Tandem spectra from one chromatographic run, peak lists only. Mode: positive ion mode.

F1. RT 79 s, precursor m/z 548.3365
s (>50%): [184.0731, 544.3383]
m (15-50%): [526.3269, 548.3359]
w (<15%): [124.9995, 485.2578, 505.2294]

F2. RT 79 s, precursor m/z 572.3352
s (>50%): [184.0727, 572.3324]
m (15-50%): [544.3383, 548.3380]
w (<15%): [475.1394, 505.2298, 526.3315, 548.2731, 555.4283]

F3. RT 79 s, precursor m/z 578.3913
s (>50%): [520.3384]
m (15-50%): [184.0727]
w (<15%): [502.3280, 572.3355, 578.3906]

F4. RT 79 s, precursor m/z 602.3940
s (>50%): [520.3397, 544.3386]
m (15-50%): [184.0725]
w (<15%): [104.1077, 451.1673, 502.3274, 526.3204, 578.3870, 602.3922]

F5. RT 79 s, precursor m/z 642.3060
s (>50%): [618.3050, 642.3034]
m (15-50%): [558.2852, 582.2842]
w (<15%): [337.2054, 343.1931, 473.1985, 499.2086, 502.2592, 520.3456, 526.2565, 544.3365, 618.1917, 618.3828, 625.2733]

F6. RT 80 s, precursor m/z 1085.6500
s (>50%): [1061.6519, 1085.6511]
m (15-50%): [542.3198]
w (<15%): [483.2457, 566.3204, 1039.6689]

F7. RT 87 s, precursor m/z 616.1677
s (>50%): [616.1767]
m (15-50%): [184.0738]
w (<15%): [124.9995, 478.3265, 496.3417, 498.1482, 518.3209, 534.2918, 557.1631]

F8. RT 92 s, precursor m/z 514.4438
s (>50%): [469.3869]
m (15-50%): [415.3532, 431.1736, 433.3668, 443.3874, 451.3733, 461.3965, 479.3996, 497.4088]
w (<15%): [133.0858, 175.1374, 283.1724, 291.2285, 328.2061, 329.2032, 349.3490, 367.3567, 455.2772]

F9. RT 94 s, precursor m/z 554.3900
s (>50%): [496.3397]
m (15-50%): [184.0731]
w (<15%): [478.3281, 546.3540, 554.3922]

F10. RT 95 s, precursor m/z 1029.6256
s (>50%): [1029.6276]
m (15-50%): [496.3395, 534.2948, 991.6710]
w (<15%): [184.0741, 475.2211, 478.3296, 599.4388]

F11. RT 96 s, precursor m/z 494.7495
s (>50%): [184.0701]
m (15-50%): [458.3709]
w (<15%): [124.9983]

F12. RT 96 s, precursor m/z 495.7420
s (>50%): [184.0732, 478.3290]
m (15-50%): [104.1081]
w (<15%): [86.0978, 125.0001, 258.1101, 313.2741, 419.2547]

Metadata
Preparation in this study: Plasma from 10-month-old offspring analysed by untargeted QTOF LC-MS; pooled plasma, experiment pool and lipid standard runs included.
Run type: pooled QC
Study: Metabolomics Workbench ST000670 - GNPS - Exposure to high fat diets and bisphenol
Accession: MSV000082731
